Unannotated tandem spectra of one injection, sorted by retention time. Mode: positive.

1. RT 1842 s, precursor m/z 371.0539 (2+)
strong, > 10 %: m/z 101.0596; 111.0439; 116.9678; 129.0544; 147.0650; 195.0359
weak, ≤ 10 %: m/z 57.0701; 71.0855; 268.9493; 310.9968

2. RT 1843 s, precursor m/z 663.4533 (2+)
strong, > 10 %: m/z 100.1120; 364.3571; 381.3832; 383.1389; 439.2025; 495.2654; 551.3274; 607.3891; 645.6303
weak, ≤ 10 %: m/z 57.0700

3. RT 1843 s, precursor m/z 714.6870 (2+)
strong, > 10 %: m/z 105.0698; 131.0852; 358.3109; 384.3256; 385.3291; 386.3410; 403.3669; 414.3722; 415.3765
weak, ≤ 10 %: m/z 122.0963

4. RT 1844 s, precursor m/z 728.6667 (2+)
strong, > 10 %: m/z 105.0698; 117.0697; 131.0853; 355.2980; 384.3258; 386.3418; 401.3525
weak, ≤ 10 %: m/z 403.3692; 537.4219; 665.5949

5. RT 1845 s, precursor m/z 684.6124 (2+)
strong, > 10 %: m/z 100.1119; 105.0699; 117.0695; 131.0855; 382.3860; 383.3900; 384.3252; 385.3289; 402.3561; 648.6390

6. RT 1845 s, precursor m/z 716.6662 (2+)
strong, > 10 %: m/z 105.0698; 131.0853; 358.3094; 384.3253; 386.3410; 401.3513; 403.3669
weak, ≤ 10 %: m/z 117.0697; 355.2992; 667.6074

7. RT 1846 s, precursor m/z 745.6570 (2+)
strong, > 10 %: m/z 105.0697; 131.0851; 355.3008; 384.3255; 385.3288; 386.3410; 387.3440; 401.3522; 402.3530; 665.5985

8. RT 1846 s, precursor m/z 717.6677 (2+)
strong, > 10 %: m/z 105.0697; 131.0854; 372.3254; 382.3097; 384.3255; 385.3282; 386.3405; 387.3448; 401.3528; 417.3465

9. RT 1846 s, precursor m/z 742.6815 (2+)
strong, > 10 %: m/z 58.0653; 74.0964; 105.0696; 131.0854; 384.3257; 386.3404; 401.3512; 403.3658
weak, ≤ 10 %: m/z 117.0700; 122.0964

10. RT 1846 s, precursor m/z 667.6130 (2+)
strong, > 10 %: m/z 100.1120; 105.0698; 117.0697; 381.3833; 382.3862; 383.3929; 384.3258; 384.4013; 386.3414; 649.6506

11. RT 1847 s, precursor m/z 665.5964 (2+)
strong, > 10 %: m/z 100.1119; 117.1384; 364.3567; 366.3721; 381.3832; 383.3988; 647.6439
weak, ≤ 10 %: m/z 83.0855; 105.0698; 384.3250

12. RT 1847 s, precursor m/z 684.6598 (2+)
strong, > 10 %: m/z 100.1119; 105.0697; 117.0696; 131.0855; 382.3871; 383.3893; 384.3250; 385.3290; 402.3544; 648.6384

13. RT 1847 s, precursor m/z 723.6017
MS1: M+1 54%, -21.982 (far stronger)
strong, > 10 %: m/z 723.5989
weak, ≤ 10 %: m/z 59.0493; 59.0606; 103.0498; 119.0328; 178.1339

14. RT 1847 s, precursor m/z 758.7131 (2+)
strong, > 10 %: m/z 58.0652; 74.0963; 105.0698; 384.3257; 401.3516; 414.3720
weak, ≤ 10 %: m/z 117.0698; 131.0859; 386.3410; 431.3984

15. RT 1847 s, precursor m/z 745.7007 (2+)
strong, > 10 %: m/z 105.0698; 117.0697; 131.0852; 355.2997; 384.3258; 385.3295; 386.3408; 387.3449; 401.3530; 665.6021

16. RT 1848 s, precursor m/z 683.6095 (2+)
strong, > 10 %: m/z 100.1119; 105.0698; 117.0697; 131.0853; 381.3831; 382.3866; 383.3896; 384.3256; 401.3520; 647.6351

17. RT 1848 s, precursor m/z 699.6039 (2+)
strong, > 10 %: m/z 105.0697; 122.0962; 131.0853; 382.3104; 384.3260; 399.3355; 400.3099; 400.3650; 401.3531; 417.3447

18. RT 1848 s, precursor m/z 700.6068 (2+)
strong, > 10 %: m/z 105.0697; 122.0964; 131.0853; 382.3106; 383.3131; 384.3265; 385.3285; 386.3425; 399.3360; 401.3580

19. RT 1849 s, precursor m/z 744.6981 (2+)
strong, > 10 %: m/z 60.0809; 105.0698; 131.0854; 384.3259; 386.3413; 401.3519; 403.3693; 667.6121
weak, ≤ 10 %: m/z 59.0605; 355.2983

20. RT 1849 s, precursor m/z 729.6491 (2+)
strong, > 10 %: m/z 105.0697; 117.0697; 131.0856; 383.3308; 384.3257; 385.3289; 386.3406; 401.3519; 412.3571; 429.3818

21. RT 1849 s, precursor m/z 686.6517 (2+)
strong, > 10 %: m/z 105.0698; 106.0731; 131.0856; 384.3257; 385.3287; 386.3412; 387.3445; 402.3549; 403.3675; 404.3719

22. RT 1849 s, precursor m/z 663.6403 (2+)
strong, > 10 %: m/z 100.1120; 364.3564; 381.3840; 383.1389; 439.2034; 495.2658; 551.3277; 607.3875; 645.6293
weak, ≤ 10 %: m/z 57.0700

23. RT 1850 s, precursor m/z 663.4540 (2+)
strong, > 10 %: m/z 100.1120; 364.3557; 381.3831; 383.1393; 439.2029; 495.2654; 551.3290; 607.3880; 645.6271
weak, ≤ 10 %: m/z 117.1384

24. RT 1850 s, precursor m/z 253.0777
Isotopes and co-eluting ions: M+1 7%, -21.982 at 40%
strong, > 10 %: m/z 108.9264; 126.9369; 132.9627; 168.9838; 211.0307
weak, ≤ 10 %: m/z 116.9681; 150.9734; 193.0203

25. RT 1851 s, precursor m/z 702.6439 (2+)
strong, > 10 %: m/z 105.0699; 117.0698; 131.0854; 355.2990; 356.3022; 384.3254; 385.3291; 401.3520; 402.3552; 666.5994

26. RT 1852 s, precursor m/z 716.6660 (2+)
strong, > 10 %: m/z 105.0698; 117.0695; 131.0855; 355.2998; 358.3102; 384.3257; 386.3411; 401.3519; 403.3670
weak, ≤ 10 %: m/z 667.6101

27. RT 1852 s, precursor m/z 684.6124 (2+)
strong, > 10 %: m/z 100.1121; 105.0697; 117.0701; 131.0856; 382.3871; 383.3891; 384.3256; 385.3289; 402.3556; 648.6367

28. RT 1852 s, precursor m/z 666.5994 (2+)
strong, > 10 %: m/z 100.1119; 101.1152; 117.1385; 365.3593; 367.3764; 381.3832; 382.3864; 383.3991; 384.4022; 648.6468

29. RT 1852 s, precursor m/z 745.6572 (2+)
strong, > 10 %: m/z 105.0697; 131.0853; 384.3257; 385.3292; 386.3415; 387.3448; 401.3522; 402.3549; 404.3716; 665.5948

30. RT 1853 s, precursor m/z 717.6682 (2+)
strong, > 10 %: m/z 105.0698; 131.0854; 372.3246; 382.3095; 384.3253; 385.3291; 386.3412; 387.3448; 401.3527; 417.3468

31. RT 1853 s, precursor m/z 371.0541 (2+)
strong, > 10 %: m/z 101.0597; 111.0439; 116.9678; 129.0544; 147.0649; 195.0359
weak, ≤ 10 %: m/z 71.0855; 268.9489; 310.9966; 329.0069

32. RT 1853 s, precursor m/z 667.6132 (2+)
strong, > 10 %: m/z 100.1119; 105.0697; 131.0853; 382.3875; 383.3923; 384.3254; 384.4016; 385.4065; 386.3411; 649.6506

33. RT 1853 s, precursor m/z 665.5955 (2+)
strong, > 10 %: m/z 100.1119; 117.1384; 364.3570; 366.3728; 381.3833; 383.3988; 647.6439
weak, ≤ 10 %: m/z 83.0855; 131.0852; 384.3257

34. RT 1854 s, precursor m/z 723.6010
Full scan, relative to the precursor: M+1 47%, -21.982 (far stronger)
strong, > 10 %: m/z 723.5995
weak, ≤ 10 %: m/z 59.0492; 59.0606; 85.9662; 141.0716; 217.2495; 432.2916; 489.3449

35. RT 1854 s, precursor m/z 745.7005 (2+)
strong, > 10 %: m/z 105.0698; 131.0852; 355.2959; 384.3255; 385.3290; 386.3416; 387.3445; 401.3525; 404.3716; 665.5970

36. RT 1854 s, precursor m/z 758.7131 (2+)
strong, > 10 %: m/z 74.0964; 105.0699; 384.3254; 386.3424; 401.3522; 414.3712
weak, ≤ 10 %: m/z 58.0653; 117.0701; 131.0856; 431.3978

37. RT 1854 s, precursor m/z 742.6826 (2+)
strong, > 10 %: m/z 58.0653; 74.0963; 105.0699; 117.0692; 355.2963; 384.3251; 386.3409; 401.3512; 403.3680
weak, ≤ 10 %: m/z 145.1011

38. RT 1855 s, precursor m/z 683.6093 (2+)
strong, > 10 %: m/z 100.1120; 105.0698; 131.0855; 365.3597; 381.3836; 382.3866; 383.3900; 384.3253; 401.3524; 647.6349

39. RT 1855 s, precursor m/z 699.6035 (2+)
strong, > 10 %: m/z 105.0697; 117.0698; 122.0967; 131.0852; 382.3099; 384.3253; 399.3362; 400.3632; 401.3522; 417.3465

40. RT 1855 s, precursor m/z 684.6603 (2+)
strong, > 10 %: m/z 100.1120; 105.0698; 117.0696; 131.0854; 382.3867; 383.3890; 384.3255; 385.3286; 402.3532; 648.6377

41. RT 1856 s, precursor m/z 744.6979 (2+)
strong, > 10 %: m/z 59.0605; 60.0809; 105.0697; 131.0857; 384.3255; 386.3411; 401.3520; 403.3679
weak, ≤ 10 %: m/z 355.2990; 667.6158

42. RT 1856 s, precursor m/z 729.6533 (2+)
strong, > 10 %: m/z 105.0698; 117.0698; 131.0854; 355.2990; 384.3256; 385.3288; 386.3412; 401.3524; 412.3565; 429.3820

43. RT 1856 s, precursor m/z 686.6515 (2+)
strong, > 10 %: m/z 105.0698; 106.0732; 131.0856; 384.3254; 385.3291; 386.3410; 387.3444; 402.3557; 403.3676; 404.3714

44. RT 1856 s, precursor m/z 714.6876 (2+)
strong, > 10 %: m/z 105.0698; 384.3260; 385.3292; 386.3409; 403.3690; 414.3727; 415.3759
weak, ≤ 10 %: m/z 106.0732; 117.0697; 131.0853

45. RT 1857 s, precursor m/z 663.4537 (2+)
strong, > 10 %: m/z 100.1119; 364.3578; 381.3835; 383.1381; 439.2022; 495.2653; 551.3264; 607.3866; 645.6288
weak, ≤ 10 %: m/z 117.1384

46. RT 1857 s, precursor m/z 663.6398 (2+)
strong, > 10 %: m/z 57.0700; 100.1118; 117.1384; 364.3570; 381.3837; 383.1394; 439.2037; 495.2654; 551.3274; 645.6288

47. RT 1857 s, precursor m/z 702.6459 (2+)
strong, > 10 %: m/z 105.0698; 117.0697; 131.0855; 355.3001; 356.3028; 384.3256; 385.3288; 401.3521; 402.3555; 666.6027

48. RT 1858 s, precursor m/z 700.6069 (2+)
strong, > 10 %: m/z 105.0697; 117.0697; 122.0965; 131.0854; 383.3139; 384.3262; 385.3281; 386.3408; 399.3363; 401.3602

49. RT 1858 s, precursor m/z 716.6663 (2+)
strong, > 10 %: m/z 105.0698; 131.0858; 358.3096; 384.3252; 386.3413; 401.3525; 403.3681
weak, ≤ 10 %: m/z 117.0698; 122.0967; 355.2997

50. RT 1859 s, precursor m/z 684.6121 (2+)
strong, > 10 %: m/z 100.1119; 105.0697; 117.0696; 131.0856; 382.3865; 383.3897; 384.3253; 385.3292; 402.3561; 648.6373

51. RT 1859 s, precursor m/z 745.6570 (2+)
strong, > 10 %: m/z 105.0699; 131.0854; 355.3000; 384.3256; 385.3295; 386.3412; 387.3451; 401.3524; 402.3558; 665.5984

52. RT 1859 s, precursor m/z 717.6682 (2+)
strong, > 10 %: m/z 105.0698; 117.0699; 131.0854; 372.3271; 384.3254; 385.3292; 386.3418; 387.3437; 401.3523; 417.3471

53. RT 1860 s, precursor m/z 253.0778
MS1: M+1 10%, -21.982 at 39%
strong, > 10 %: m/z 108.9264; 126.9370; 132.9627; 168.9838; 211.0306
weak, ≤ 10 %: m/z 150.9728; 193.0204

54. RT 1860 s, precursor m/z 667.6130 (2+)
strong, > 10 %: m/z 100.1120; 105.0698; 131.0855; 382.3864; 383.3933; 384.3262; 384.4018; 385.4052; 386.3411; 649.6508

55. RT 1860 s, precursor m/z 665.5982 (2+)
strong, > 10 %: m/z 100.1120; 117.1385; 364.3564; 366.3723; 381.3833; 383.3988; 647.6440
weak, ≤ 10 %: m/z 55.0544; 83.0851; 384.3248

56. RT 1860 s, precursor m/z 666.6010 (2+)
strong, > 10 %: m/z 100.1120; 101.1152; 117.1385; 365.3605; 367.3763; 381.3835; 382.3864; 383.3991; 384.4022; 648.6473

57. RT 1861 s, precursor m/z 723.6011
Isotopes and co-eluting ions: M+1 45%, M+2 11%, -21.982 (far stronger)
strong, > 10 %: m/z 723.5996
weak, ≤ 10 %: m/z 59.0493; 59.0605; 105.1025; 173.9964; 304.7362; 495.2612; 551.3292; 626.6520

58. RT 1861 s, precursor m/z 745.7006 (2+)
strong, > 10 %: m/z 105.0697; 117.0697; 131.0853; 384.3253; 385.3281; 386.3412; 387.3443; 401.3523; 402.3548; 665.5959

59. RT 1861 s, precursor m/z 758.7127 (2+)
strong, > 10 %: m/z 74.0964; 105.0698; 384.3255; 386.3396; 401.3526; 414.3721
weak, ≤ 10 %: m/z 58.0653; 122.0962; 131.0853; 431.3961

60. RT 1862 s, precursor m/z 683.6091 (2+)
strong, > 10 %: m/z 100.1119; 105.0698; 131.0853; 365.3596; 381.3825; 382.3864; 383.3898; 384.3255; 401.3527; 647.6345

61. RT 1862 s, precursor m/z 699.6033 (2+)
strong, > 10 %: m/z 105.0697; 117.0697; 122.0964; 131.0851; 355.2957; 382.3097; 384.3254; 399.3372; 400.3636; 401.3520

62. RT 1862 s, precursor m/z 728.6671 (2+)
strong, > 10 %: m/z 105.0698; 117.0698; 131.0856; 355.2987; 384.3259; 386.3417; 401.3526; 665.6021
weak, ≤ 10 %: m/z 253.6931; 265.2148

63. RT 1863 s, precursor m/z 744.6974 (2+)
strong, > 10 %: m/z 59.0606; 60.0557; 60.0809; 105.0697; 131.0853; 355.2988; 384.3251; 386.3411; 401.3521; 403.3678

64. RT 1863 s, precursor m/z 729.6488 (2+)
strong, > 10 %: m/z 105.0697; 117.0697; 131.0853; 355.2998; 384.3254; 385.3286; 386.3416; 401.3522; 412.3564; 429.3831

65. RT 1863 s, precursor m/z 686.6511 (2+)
strong, > 10 %: m/z 105.0698; 106.0731; 131.0853; 384.3254; 385.3285; 386.3411; 387.3445; 401.3521; 402.3556; 404.3712

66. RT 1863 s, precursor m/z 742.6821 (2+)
strong, > 10 %: m/z 58.0654; 74.0963; 105.0697; 131.0852; 355.3000; 384.3256; 386.3403; 401.3512; 403.3681; 667.6083

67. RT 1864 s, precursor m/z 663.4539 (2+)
strong, > 10 %: m/z 100.1119; 364.3562; 381.3837; 383.1408; 439.2022; 495.2655; 551.3274; 645.6291
weak, ≤ 10 %: m/z 327.0770; 607.3893

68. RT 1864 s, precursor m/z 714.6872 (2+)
strong, > 10 %: m/z 105.0698; 384.3243; 385.3277; 386.3414; 403.3665; 414.3713; 415.3758
weak, ≤ 10 %: m/z 131.0854; 358.3087; 387.3434

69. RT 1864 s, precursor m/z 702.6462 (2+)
strong, > 10 %: m/z 105.0697; 117.0699; 131.0855; 355.2982; 356.3028; 384.3254; 385.3288; 401.3522; 402.3554; 666.6005

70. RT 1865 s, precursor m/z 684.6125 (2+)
strong, > 10 %: m/z 100.1120; 105.0698; 117.0696; 131.0856; 382.3873; 383.3894; 384.3255; 385.3289; 402.3554; 648.6404

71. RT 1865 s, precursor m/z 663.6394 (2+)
strong, > 10 %: m/z 100.1120; 364.3561; 381.3835; 383.1405; 439.2031; 495.2655; 551.3292; 645.6282
weak, ≤ 10 %: m/z 117.1384; 607.3851

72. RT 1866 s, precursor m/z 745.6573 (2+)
strong, > 10 %: m/z 105.0697; 131.0855; 355.2985; 384.3254; 385.3283; 386.3414; 387.3448; 401.3521; 404.3697; 665.6003

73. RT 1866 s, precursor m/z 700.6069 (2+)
strong, > 10 %: m/z 105.0698; 117.0697; 122.0963; 131.0856; 383.3124; 384.3265; 385.3288; 386.3411; 401.3592; 402.3562

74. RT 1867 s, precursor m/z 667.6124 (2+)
strong, > 10 %: m/z 100.1120; 105.0698; 131.0854; 382.3865; 383.3943; 384.3260; 384.4016; 385.4059; 386.3413; 649.6513

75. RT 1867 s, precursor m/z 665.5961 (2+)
strong, > 10 %: m/z 100.1120; 117.1385; 364.3560; 366.3723; 381.3833; 383.3990; 647.6439
weak, ≤ 10 %: m/z 55.0544; 83.0853; 384.3259

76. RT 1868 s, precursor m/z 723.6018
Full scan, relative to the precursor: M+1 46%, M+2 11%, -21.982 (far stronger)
strong, > 10 %: m/z 723.5994
weak, ≤ 10 %: m/z 59.0492; 59.0604; 89.0433; 89.0485; 118.9799; 287.9182; 456.4966; 528.5405; 551.3323

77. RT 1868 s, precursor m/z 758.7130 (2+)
strong, > 10 %: m/z 58.0652; 74.0964; 105.0700; 384.3256; 401.3527; 414.3715
weak, ≤ 10 %: m/z 117.0695; 131.0856; 355.2990; 386.3405

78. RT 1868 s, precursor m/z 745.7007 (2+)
strong, > 10 %: m/z 105.0698; 117.0696; 355.2990; 384.3256; 385.3286; 386.3406; 387.3447; 401.3525; 402.3552; 665.6017

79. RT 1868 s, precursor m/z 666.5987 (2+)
strong, > 10 %: m/z 100.1119; 101.1153; 117.1384; 365.3598; 367.3762; 381.3831; 382.3865; 383.3989; 384.4020; 648.6473

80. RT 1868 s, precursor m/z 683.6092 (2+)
strong, > 10 %: m/z 100.1119; 105.0698; 117.0698; 131.0853; 381.3834; 382.3863; 383.3896; 384.3257; 401.3528; 647.6348

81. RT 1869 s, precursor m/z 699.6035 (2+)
strong, > 10 %: m/z 105.0697; 122.0964; 131.0858; 382.3101; 384.3253; 399.3367; 400.3181; 400.3653; 401.3521; 417.3436

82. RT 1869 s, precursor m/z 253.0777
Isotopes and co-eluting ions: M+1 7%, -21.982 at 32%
strong, > 10 %: m/z 108.9264; 126.9370; 132.9628; 168.9838
weak, ≤ 10 %: m/z 116.9679; 150.9734; 193.0204; 211.0307

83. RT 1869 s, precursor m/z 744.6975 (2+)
strong, > 10 %: m/z 59.0605; 60.0809; 105.0698; 131.0857; 384.3257; 386.3411; 401.3517; 403.3678
weak, ≤ 10 %: m/z 117.0696; 667.6161

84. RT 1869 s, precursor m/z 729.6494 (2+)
strong, > 10 %: m/z 105.0697; 117.0700; 131.0853; 355.2993; 384.3256; 385.3293; 386.3408; 401.3516; 412.3573; 429.3839

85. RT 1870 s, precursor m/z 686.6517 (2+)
strong, > 10 %: m/z 105.0698; 106.0731; 131.0855; 384.3256; 385.3286; 386.3410; 387.3446; 402.3554; 403.3674; 404.3713

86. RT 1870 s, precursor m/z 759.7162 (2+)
strong, > 10 %: m/z 59.0606; 74.0963; 105.0698; 384.3258; 385.3306; 402.3555; 414.3725; 415.3749
weak, ≤ 10 %: m/z 58.0653; 387.3458

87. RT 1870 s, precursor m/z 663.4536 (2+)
strong, > 10 %: m/z 100.1121; 364.3563; 381.3832; 383.1410; 439.2027; 495.2657; 551.3281; 645.6288
weak, ≤ 10 %: m/z 57.0700; 607.3875

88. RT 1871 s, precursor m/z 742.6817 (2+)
strong, > 10 %: m/z 58.0653; 74.0964; 105.0697; 117.0692; 131.0852; 355.2971; 384.3263; 386.3417; 401.3507; 403.3685

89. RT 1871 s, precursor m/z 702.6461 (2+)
strong, > 10 %: m/z 105.0697; 117.0696; 131.0853; 356.3020; 384.3257; 385.3286; 401.3519; 402.3554; 666.6006
weak, ≤ 10 %: m/z 355.2994

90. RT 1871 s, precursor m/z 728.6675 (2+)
strong, > 10 %: m/z 105.0697; 131.0854; 355.2985; 382.3850; 384.3249; 386.3428; 401.3517
weak, ≤ 10 %: m/z 117.0699; 145.1004; 383.3864

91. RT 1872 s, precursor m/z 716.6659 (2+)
strong, > 10 %: m/z 105.0698; 117.0697; 131.0853; 358.3099; 384.3257; 386.3409; 401.3517; 403.3675; 667.6097
weak, ≤ 10 %: m/z 355.2990

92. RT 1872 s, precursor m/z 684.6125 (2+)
strong, > 10 %: m/z 100.1118; 105.0697; 131.0853; 382.3870; 383.3896; 384.3250; 385.3287; 386.3403; 402.3560; 648.6364

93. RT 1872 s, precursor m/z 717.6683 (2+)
strong, > 10 %: m/z 105.0698; 131.0856; 372.3256; 382.3104; 384.3256; 385.3289; 386.3404; 387.3437; 401.3524; 417.3470

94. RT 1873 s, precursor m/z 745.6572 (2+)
strong, > 10 %: m/z 60.0809; 105.0698; 131.0857; 355.3002; 384.3254; 385.3290; 386.3408; 387.3443; 401.3524; 665.5981

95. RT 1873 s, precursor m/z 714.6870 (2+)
strong, > 10 %: m/z 105.0698; 384.3260; 385.3292; 386.3409; 403.3676; 414.3725; 415.3759
weak, ≤ 10 %: m/z 122.0965; 131.0854; 401.3517

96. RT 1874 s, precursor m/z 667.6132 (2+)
strong, > 10 %: m/z 100.1120; 105.0698; 381.3821; 382.3869; 383.3919; 384.3261; 384.4012; 385.4047; 386.3411; 649.6501

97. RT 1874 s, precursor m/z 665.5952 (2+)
strong, > 10 %: m/z 100.1120; 117.1385; 364.3564; 366.3725; 381.3834; 383.3988; 647.6438
weak, ≤ 10 %: m/z 55.0545; 83.0855; 384.3253

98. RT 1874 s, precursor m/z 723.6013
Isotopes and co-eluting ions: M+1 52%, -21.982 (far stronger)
strong, > 10 %: m/z 723.6002
weak, ≤ 10 %: m/z 59.0494; 59.0606; 81.0546; 83.0715; 244.0771; 261.7657; 288.7867; 335.2123; 335.2530

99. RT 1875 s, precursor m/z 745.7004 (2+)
strong, > 10 %: m/z 105.0698; 131.0852; 355.2990; 384.3255; 385.3291; 386.3410; 387.3442; 401.3520; 402.3568; 665.5955

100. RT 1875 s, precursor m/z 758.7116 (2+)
strong, > 10 %: m/z 74.0964; 105.0695; 384.3257; 386.3397; 401.3519; 414.3719
weak, ≤ 10 %: m/z 58.0652; 131.0854; 355.2991; 431.3994

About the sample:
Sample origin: Homo sapiens
Instrument: Thermo Q Exactive Orbitrap
Genotype: wild type
Time: 24 hours
Strain: A549
Method: reversed phase C30, positive mode
Treatment: 13C3 serine tracer
Material: lung cancer cells
Study: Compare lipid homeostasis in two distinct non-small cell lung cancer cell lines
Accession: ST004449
